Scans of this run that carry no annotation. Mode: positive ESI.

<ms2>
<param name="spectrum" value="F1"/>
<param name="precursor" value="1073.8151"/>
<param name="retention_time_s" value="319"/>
<mz>540.4731 541.4841 664.4360 664.4648 723.5412 724.5300 724.5695 1073.8147</mz>
<y>38 22 29 146 999 91 31 569</y>
</ms2>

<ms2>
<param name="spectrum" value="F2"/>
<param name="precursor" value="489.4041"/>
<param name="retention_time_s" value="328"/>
<mz>59.0640 431.3456 472.3418 489.3997</mz>
<y>178 51 80 999</y>
</ms2>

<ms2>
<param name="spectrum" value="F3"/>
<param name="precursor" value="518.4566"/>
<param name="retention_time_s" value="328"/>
<mz>88.1137 167.0647 367.3351 431.3515 518.4564</mz>
<y>303 32 9 277 999</y>
</ms2>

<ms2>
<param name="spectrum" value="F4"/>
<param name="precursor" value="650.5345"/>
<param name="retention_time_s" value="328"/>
<mz>121.1012 184.0730 299.2305 333.2574 337.2696 337.2827 339.2945 505.3834 597.4842 615.5027 615.5575 650.5388</mz>
<y>20 56 29 27 28 45 31 34 287 999 91 252</y>
</ms2>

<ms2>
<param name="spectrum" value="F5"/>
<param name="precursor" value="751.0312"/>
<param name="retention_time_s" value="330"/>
<mz>392.2808 506.4850 529.4645 530.5011 534.2772 566.4860 566.5280 567.4680 567.4891 568.5051 652.4568 690.4907 690.5063 691.4915 692.4846 708.5122 711.5342 711.5636 712.5530 713.5555 720.0609 723.5268 751.0265</mz>
<y>26 179 61 122 31 253 127 95 475 63 238 35 105 384 105 248 390 53 71 71 107 107 999</y>
</ms2>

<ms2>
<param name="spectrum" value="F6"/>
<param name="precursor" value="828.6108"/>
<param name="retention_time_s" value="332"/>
<mz>184.0734 810.5969 828.6054</mz>
<y>186 999 793</y>
</ms2>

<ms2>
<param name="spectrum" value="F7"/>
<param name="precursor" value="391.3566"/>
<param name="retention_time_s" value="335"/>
<mz>71.0874 113.1327 121.0290 149.0236 167.0340 279.1599 391.3562</mz>
<y>29 22 20 999 126 71 26</y>
</ms2>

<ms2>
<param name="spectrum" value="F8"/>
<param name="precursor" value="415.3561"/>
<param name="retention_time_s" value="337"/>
<mz>85.1076 95.0883 135.0770 149.1014 151.0744 159.1187 161.0979 163.0760 172.0924 177.0836 177.0970 187.1104 187.1456 191.1115 205.1212 219.1370 293.1811 319.1949 320.1961 326.9919 355.1024 364.7563 385.2473 398.2156 398.3128 415.3574</mz>
<y>11 20 10 114 396 52 25 58 11 19 55 28 17 101 73 18 35 167 132 22 23 24 77 25 16 999</y>
</ms2>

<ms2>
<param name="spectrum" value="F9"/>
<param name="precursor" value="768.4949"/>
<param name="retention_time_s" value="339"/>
<mz>162.9555 184.0726 359.2592 392.2885 547.4893 585.4256 609.5329 627.5330 709.4194 750.5441 752.5093 768.4896</mz>
<y>24 322 38 22 19 20 36 47 266 161 15 999</y>
</ms2>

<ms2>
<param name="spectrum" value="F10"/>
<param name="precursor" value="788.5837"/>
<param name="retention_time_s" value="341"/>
<mz>184.0727 185.0792 476.3056 513.3504 599.4922 605.5054 629.4943 647.5065 703.4774 727.4576 728.5684 729.4819 730.5346 745.5007 756.5594 759.0248 770.5083 770.5983 786.0583 788.5752</mz>
<y>135 11 11 10 9 12 9 19 9 11 19 18 376 11 8 10 17 24 12 999</y>
</ms2>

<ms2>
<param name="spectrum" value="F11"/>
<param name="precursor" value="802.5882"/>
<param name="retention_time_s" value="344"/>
<mz>184.0728 219.1736 220.1774 597.4767 619.4703 743.4576 784.5868 785.5299</mz>
<y>188 923 358 63 999 922 63 213</y>
</ms2>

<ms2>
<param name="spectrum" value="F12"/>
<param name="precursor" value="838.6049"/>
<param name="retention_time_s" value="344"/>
<mz>184.0734 778.5001 778.5610 780.5483 820.6093 838.6143</mz>
<y>231 61 38 999 387 964</y>
</ms2>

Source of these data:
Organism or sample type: Homo sapiens
Material: plasma
Study: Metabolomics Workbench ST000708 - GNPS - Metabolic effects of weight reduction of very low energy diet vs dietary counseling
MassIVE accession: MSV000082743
